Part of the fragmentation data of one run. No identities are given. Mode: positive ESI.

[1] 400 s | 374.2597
vs above 50% of base peak | 374.2600
m 5-20% | 112.0297 131.0021 149.0151 206.1277 243.1451 319.1949 337.2088
w below 5% | 81.0706 83.0862 95.0861 123.1169 133.1003 163.1545 167.0241 197.1190 223.0555 263.2353 264.2426 321.2066 337.2739 338.2077

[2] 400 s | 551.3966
vs above 50% of base peak | 374.2592
s 20-50% | 337.2063 374.7619
m 5-20% | 243.1438 375.2609
w below 5% | 81.0704 112.0300 131.0038 149.0140 167.0255 197.1227 206.1253 207.1244 223.0552 263.2373 319.1953 338.2131 355.2210 371.2296 374.1863 375.7598 551.3951

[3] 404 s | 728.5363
vs above 50% of base peak | 377.2679
s 20-50% | 374.2598 374.7618
m 5-20% | 337.2074 375.2621 378.2711 551.3976 551.8995 552.4019
w below 5% | 197.1213 206.1263 243.1468 319.1948 338.2121

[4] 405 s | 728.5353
vs above 50% of base peak | 377.2675
s 20-50% | 374.2601 374.7622 551.3984
m 5-20% | 337.2058 375.2621 378.2718 551.9006 552.4004
w below 5% | 131.0027 197.1206 206.1273 243.1444 319.1956 338.2109 552.9030

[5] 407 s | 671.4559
vs above 50% of base peak | 317.1790 335.1882 337.2040 671.4655
s 20-50% | 318.1813 336.1942 338.2100 348.2844 355.2080 393.2296
m 5-20% | 145.0992 184.0756 258.9355 319.1948 321.1744 335.0564 377.2763 394.2542 395.0769 529.3766 536.3784 669.5452

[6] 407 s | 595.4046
vs above 50% of base peak | 317.1808 335.1902
s 20-50% | 336.1931
m 5-20% | 318.1884 344.1703
w below 5% | 245.1094 280.1396 301.1619 302.1617 303.1760 321.1739 337.1956 343.1697 353.2008 358.2109 459.1719 593.3375

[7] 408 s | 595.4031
vs above 50% of base peak | 317.1817 335.1915
s 20-50% | 336.1951
m 5-20% | 318.1839
w below 5% | 131.0871 204.0692 265.0084 302.1557 303.1750 304.1766 313.2707 319.1943 331.1573 337.1940 343.1635 344.1717 353.2034 358.1987 358.2197 592.3098 592.4726 593.3297

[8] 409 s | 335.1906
vs above 50% of base peak | 97.0679 155.0153 181.1268 187.1505 189.0105 203.0126 203.0520 207.0455 217.0775 225.7970 265.0761 272.9325 285.1280 303.2054 317.1876 333.1611 333.2821
s 20-50% | 191.0045 215.0246 222.0124 261.0469 315.2890

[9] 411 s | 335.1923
vs above 50% of base peak | 125.0247 333.1483
s 20-50% | 81.0695 119.0841 133.0855 144.9953 148.9984 160.8927 178.1746 184.0776 189.0028 195.0409 237.1138 245.0130 252.0697 267.0948 268.9552 281.0508 289.1591 317.1872 320.0422 333.2755

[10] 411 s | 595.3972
vs above 50% of base peak | 335.1903
s 20-50% | 317.1815
m 5-20% | 162.1109 184.0742 238.0942 266.1257 272.1934 284.1320 301.1564 315.2840 323.1976 335.1246 336.1900 343.1671 344.0431 344.1654 526.6938 574.5059 592.3339 592.4664 593.3319 593.3666

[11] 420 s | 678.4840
vs above 50% of base peak | 184.0739 536.5411 537.4816 538.5165 678.4879
s 20-50% | 86.0989 268.2676 537.5460 539.4953 540.5223 675.5466 676.5187
m 5-20% | 179.0483 239.2265 262.0868 276.1497 294.2868 300.8578 329.0927 341.2133 405.2979 534.5246

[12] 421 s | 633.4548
vs above 50% of base peak | 633.4548
w below 5% | 115.9638 123.1203 145.9122 167.0315 219.1550 223.1156 264.2713 315.1426 409.6514 415.2760 441.8961 471.2791 475.2255 494.4813 495.4024 511.2080 512.2242 593.2224 614.0340 631.3166 631.7597

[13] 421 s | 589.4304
vs above 50% of base peak | 589.4280
s 20-50% | 343.1658
m 5-20% | 180.1010 300.1445 301.1535 303.1719 344.1759
w below 5% | 81.0706 104.1068 117.0718 130.0858 195.1103 273.2327 287.1416 299.1386 344.1436 353.3087 409.3224 506.5228 582.5344 586.4808 587.2807

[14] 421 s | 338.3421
vs above 50% of base peak | 106.9466 311.6820 321.3200
s 20-50% | 83.0906 85.1010 97.0666 97.1004 109.1045 113.0132 125.0841 142.1158 176.0439 184.0760 185.1279 203.0495 207.2152 212.1010 255.0942 284.2358 288.1400 296.0744 329.1971

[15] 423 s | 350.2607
vs above 50% of base peak | 350.2599
s 20-50% | 95.0858 112.0286 239.2427 332.2224
m 5-20% | 125.0839 151.1400 167.0246 199.1541 269.1089 307.2348 308.1539 313.7364 316.2393 317.1016 331.2075 331.2337 333.2756 348.2287

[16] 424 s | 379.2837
vs above 50% of base peak | 379.2815
m 5-20% | 83.0809 279.2955 350.2521 362.3391 376.7838 377.2686
w below 5% | 89.8845 98.9732 210.0655 217.1939 221.1869 225.1659 279.7063 296.1167 314.3245 333.2665 337.1662 345.1841 354.1952 365.3028 371.7609

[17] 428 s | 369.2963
vs above 50% of base peak | 369.2974
m 5-20% | 91.0575 97.0127 122.0302 159.1202 220.1947 287.0857 304.2241 310.1947 330.1920 357.2200
w below 5% | 119.0863 123.1168 147.0778 174.1091 179.1825 201.1591 245.2320 324.0664 333.2413 354.3424 367.2521

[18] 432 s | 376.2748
vs above 50% of base peak | 376.2757
s 20-50% | 339.2240
m 5-20% | 121.0663 149.0164 244.1517 265.2508
w below 5% | 95.0862 97.0991 109.0992 121.1015 131.0023 135.1191 226.1466 259.1114 286.1599 321.2167 339.2911 340.2274 340.2934 357.2307 357.3095 358.3006

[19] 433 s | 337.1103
vs above 50% of base peak | 337.1061
m 5-20% | 195.0463 207.1309 252.1098
w below 5% | 97.0898 109.0645 111.1175 165.0243 167.0338 187.0097 194.0879 198.0108 205.0172 206.1050 236.0537 236.8812 245.1078 249.1215 252.0326 265.2581 281.1810

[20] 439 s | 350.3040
vs above 50% of base peak | 350.3065
m 5-20% | 160.0764 183.0580 184.0744 213.0251 262.1926 278.0981 348.1388 348.2856

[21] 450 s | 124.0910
vs above 50% of base peak | 124.0892
m 5-20% | 80.0533 84.0487 84.9484
w below 5% | 83.0625

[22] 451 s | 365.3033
vs above 50% of base peak | 365.3007
s 20-50% | 363.2959
m 5-20% | 86.0244 191.1457 227.8562 363.6679
w below 5% | 90.9764 177.0444 185.0719 363.2503

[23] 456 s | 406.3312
vs above 50% of base peak | 406.3297
m 5-20% | 184.0712 339.2261 360.3188 361.3164
w below 5% | 125.1341 182.0996 213.9389 259.1045 264.2671 304.1822 319.1918 332.2253 336.9615 337.0909 343.2577 361.1840 361.8055 367.3825 389.2230 404.2719 404.7865

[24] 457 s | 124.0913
vs above 50% of base peak | 84.0470
s 20-50% | 83.0624 116.9744

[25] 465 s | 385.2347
vs above 50% of base peak | 385.2379
m 5-20% | 86.0956 109.1007 121.1021 124.1283 127.1124 164.0920 184.0693 185.0807 213.1786 241.2505 254.1553 271.2408 273.2243 293.2796 324.1071 338.3385 367.3272 383.3314

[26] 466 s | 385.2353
vs above 50% of base peak | 385.2361
m 5-20% | 135.1228 230.1308 251.2121 320.1220 327.2248 338.3402 342.2786 383.0219 383.2653 383.3228
w below 5% | 82.9441 128.1090 287.0903 287.1254 315.2221 358.0143 383.2169

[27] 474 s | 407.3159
vs above 50% of base peak | 407.3126
m 5-20% | 97.1016 98.9809 135.0036 184.0766 190.0867 241.0554 255.1016 264.2315 264.2701 295.1765 349.0594 351.2204 363.8773 372.3145 394.7859 405.0139

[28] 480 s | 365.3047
vs above 50% of base peak | 365.3029
m 5-20% | 86.0972 107.0858 140.9027 149.0253 158.9388 158.9660 184.0695 184.8873 226.9271 226.9604 233.1783 262.0966 264.2651 327.1731 348.2753 363.2611 363.7974
w below 5% | 219.0682

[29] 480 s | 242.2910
vs above 50% of base peak | 93.0543 98.1052 113.0587 115.9643 139.9883 162.1020 184.8831

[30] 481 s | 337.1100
vs above 50% of base peak | 337.1071
w below 5% | 80.9529 194.8571 335.2856

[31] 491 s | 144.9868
vs above 50% of base peak | 121.9667
m 5-20% | 122.9641 124.0078 131.9711 135.9683 144.9865
w below 5% | 123.9675

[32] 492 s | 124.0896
vs above 50% of base peak | 124.0881
w below 5% | 82.0784 84.9483 108.0476 115.9678 121.9693

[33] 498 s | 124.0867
vs above 50% of base peak | 124.0874
m 5-20% | 116.9720

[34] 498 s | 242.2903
vs above 50% of base peak | 242.2864
m 5-20% | 85.1020 184.8935 235.8829
w below 5% | 216.1276

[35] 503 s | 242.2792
vs above 50% of base peak | 120.0596 182.0758 184.8872 199.2242

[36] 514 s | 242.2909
vs above 50% of base peak | 85.1024 125.0829 138.1283 195.1862 223.1731

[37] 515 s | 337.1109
vs above 50% of base peak | 337.1074
m 5-20% | 93.0333 278.2046 293.1284 297.1422 335.2190
w below 5% | 242.2395 335.1824

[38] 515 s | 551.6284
vs above 50% of base peak | 551.6307
m 5-20% | 81.0713 126.9612 135.1176 186.1619 191.9107 252.8609 273.9865 287.8085 299.3572 318.8986 352.8091 381.0675 385.7170 387.2765 387.7796 394.2725 431.1495 446.7047 468.9818 532.0020 549.3595

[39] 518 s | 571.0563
vs above 50% of base peak | 571.0517
m 5-20% | 80.9495 95.0872 119.0879 120.9686 149.1197 184.8901 186.1223 242.9884 266.8246 282.1957 286.9902 288.1754 306.9532 311.2552 337.1016 407.0007 523.5526 552.5418 567.4368 568.5573 569.4450

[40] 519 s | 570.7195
vs above 50% of base peak | 570.7222
s 20-50% | 568.5707
m 5-20% | 98.9868 123.1186 164.1397 175.9508 184.8760 197.0289 209.9168 231.0785 234.0243 242.8553 244.8301 248.0031 286.8661 300.2877 331.2586 353.8359 487.8067 532.0811 568.2977 568.9135

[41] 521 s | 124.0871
vs above 50% of base peak | 124.0888
m 5-20% | 123.0939
w below 5% | 123.9664

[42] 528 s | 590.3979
vs above 50% of base peak | 587.5490 588.5491 590.3962
m 5-20% | 81.0315 184.8904 226.9580 264.2755 284.8136 301.1588 343.1694 344.1622 352.8058 464.2230 544.6713 571.6072 576.5742 586.8688 588.4984 588.8759
w below 5% | 320.9758 547.6218 588.6146

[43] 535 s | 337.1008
vs above 50% of base peak | 337.1053
m 5-20% | 83.0865 121.1019 184.8928 190.9166 192.1419 202.0762 221.1197
w below 5% | 171.0381

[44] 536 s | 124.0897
vs above 50% of base peak | 124.0884
w below 5% | 84.0526

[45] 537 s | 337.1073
vs above 50% of base peak | 83.0847 149.1358 170.1579 190.9037 212.8817 215.0700 267.8821 319.2885 319.9725

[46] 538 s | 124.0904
vs above 50% of base peak | 124.0884
w below 5% | 83.0570 108.0771 115.9623

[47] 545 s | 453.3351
vs above 50% of base peak | 187.0377 453.3324
m 5-20% | 90.9785 188.0426 205.0504 216.9219 284.8128 302.8313
w below 5% | 82.9458 148.9814 187.0043 189.0496 217.0671 217.9292 226.9570 228.0688 271.9386 284.0072 285.1352 285.8162 414.2252 451.3178

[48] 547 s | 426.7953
vs above 50% of base peak | 90.9779 190.9034
s 20-50% | 165.0907
m 5-20% | 85.0288 92.9840 121.1008 137.1029 138.0696 151.0737 158.9664 163.1095 175.1157 177.0777 189.1341 197.1166 205.1243 302.8289 353.2718 360.3025 367.3361 369.3450 424.4853

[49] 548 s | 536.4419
vs above 50% of base peak | 536.4380
s 20-50% | 184.8920 444.3763
m 5-20% | 80.9488 81.0691 82.9422 121.1079 133.1083 140.0233 163.1454 191.1577 212.1540 267.2203 284.8193 295.1354 300.2893 319.2387 353.7989 420.7756 445.3861 446.3851 454.3564

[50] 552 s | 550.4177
vs above 50% of base peak | 550.4154
s 20-50% | 90.9797 121.1033 216.9226 222.2661 230.1707 298.3452 299.0484 458.3569
m 5-20% | 83.0873 117.0710 119.0899 133.1025 145.1030 175.1603 179.1015 195.1200 198.1498 205.1047 268.2821 295.9920 459.3674

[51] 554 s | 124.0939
vs above 50% of base peak | 83.0610 116.9733

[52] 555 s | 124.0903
vs above 50% of base peak | 124.0881
w below 5% | 83.0606 84.0581

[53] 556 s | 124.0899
vs above 50% of base peak | 124.0879
w below 5% | 83.0639 84.0452 114.9702

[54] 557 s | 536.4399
vs above 50% of base peak | 444.3739 536.4406
s 20-50% | 445.3797
m 5-20% | 119.0877 120.0963 123.1193 133.1029 143.0869 145.1015 157.1035 159.1175 173.1362 177.1638 227.1837 267.2122 346.2685
w below 5% | 95.0858 169.1030 209.1327 213.1675 269.2283 519.5010

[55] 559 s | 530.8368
vs above 50% of base peak | 226.9524
s 20-50% | 158.9673
m 5-20% | 90.9772 132.9879 184.9851 190.9072 194.0664 208.9213 226.8786 226.9140 227.9502 264.2671 268.9189 278.9205 324.8823 331.2549 362.7984 362.9507 463.2338 489.8071 491.0119 517.3189

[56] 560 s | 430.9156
vs above 50% of base peak | 226.9535
s 20-50% | 429.3045
m 5-20% | 90.9769 121.0668 151.1123 165.0929 318.2285 371.6997 428.2762
w below 5% | 85.0288 90.9616 145.0220 189.1569 258.8946 263.0713 283.9074 314.9473 362.8404 386.7799 428.3072 428.3450 429.3680

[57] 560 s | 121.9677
vs above 50% of base peak | 121.9670
m 5-20% | 98.9409

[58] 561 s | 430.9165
vs above 50% of base peak | 226.9505
s 20-50% | 90.9768 158.9656 429.3691
m 5-20% | 137.1475 151.0747 163.0790 165.0949 166.0990 197.0166 227.1851 227.9554 317.2086 324.7984 360.1285 362.8941 411.3159 428.0052 428.3126 428.7411 429.2754 429.3176

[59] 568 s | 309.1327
vs above 50% of base peak | 309.1314
m 5-20% | 90.9778 91.9801 123.0440 140.0686 172.9805 193.0874 195.9629 259.1331 265.2531 296.8723 307.1210 307.1786
w below 5% | 252.1461

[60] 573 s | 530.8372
vs above 50% of base peak | 226.9543
s 20-50% | 90.9764 158.9651
m 5-20% | 107.9678 116.0605 138.1283 158.9417 190.9003 224.1398 226.9034 236.0102 238.0841 294.9482 306.9140 336.9529 343.2176 350.8722 377.3374 448.9990 465.1269 491.4114 519.4481

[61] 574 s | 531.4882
vs above 50% of base peak | 531.4885
s 20-50% | 226.9534
m 5-20% | 90.9777 158.9638
w below 5% | 131.0773 163.0029 214.1053 222.9872 226.9265 238.9139 258.9918 319.1307 364.8033 364.9935 365.9951 398.0842 446.0497 446.1619 466.2506 468.9795 528.4496 529.3933

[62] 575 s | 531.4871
vs above 50% of base peak | 531.4874
s 20-50% | 226.9537
w below 5% | 80.9494 82.9411 90.9760 129.9900 135.0043 155.1148 158.9663 184.8879 190.9054 200.9405 219.2722 227.9609 245.0476 252.8654 253.2810 362.9349 395.0081 465.2239 494.7596 528.5589

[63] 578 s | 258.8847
vs above 50% of base peak | 90.9769
m 5-20% | 104.0126 105.0054 148.0654 177.0160 177.1168 190.9040
w below 5% | 191.8926

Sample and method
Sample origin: Homo sapiens
Instrument: impact
Time: day 18
Method: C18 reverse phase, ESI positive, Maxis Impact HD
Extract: ethanol-water (9:1)
Material: feces
Clinical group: healthy
Study: Malawi Legume Study
Repository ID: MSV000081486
